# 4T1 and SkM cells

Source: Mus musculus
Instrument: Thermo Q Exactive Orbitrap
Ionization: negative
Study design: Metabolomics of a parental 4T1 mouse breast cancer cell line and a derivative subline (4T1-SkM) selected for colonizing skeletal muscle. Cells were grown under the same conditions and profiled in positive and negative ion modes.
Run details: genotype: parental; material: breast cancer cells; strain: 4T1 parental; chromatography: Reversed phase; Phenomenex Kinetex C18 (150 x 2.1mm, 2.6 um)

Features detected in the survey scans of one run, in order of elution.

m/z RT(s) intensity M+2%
78.917 189 3.1e3 -
92.024 190 9.2e4 -
107.043 190 7.0e4 -
108.019 190 4.3e4 -
93.008 190 3.3e4 -
122.035 190 3.2e4 -
104.024 190 2.9e4 -
99.019 190 2.9e4 -
117.019 190 2.4e4 -
120.019 190 2.4e4 -
451.325 190 2.3e4 -
107.024 190 1.8e4 -
110.035 190 1.5e4 -
124.014 190 1.2e4 -
97.003 190 8.7e3 -
85.003 190 3.8e3 -
221.103 190 3.3e3 -
90.008 190 9.4e4 -
116.024 190 3.6e4 -
236.096 190 1.8e4 -
69.008 190 1.5e4 -
66.008 190 1.4e4 -
68.013 190 1.2e4 -
125.899 190 1.1e4 -
237.098 190 8.2e3 -
207.012 190 8.1e3 -
689.582 190 5.8e3 -
178.061 190 5.6e3 -
221.067 190 4.3e3 -
72.992 190 4.3e3 -
238.084 190 3.1e3 -
187.097 190 3.0e3 -
185.057 190 3.0e3 -
287.080 190 2.9e3 -
208.105 190 2.7e3 -
156.004 191 3.9e3 -
513.359 191 6.1e3 -
227.793 191 4.2e3 -
765.557 191 4.0e3 -
144.991 191 3.9e3 -
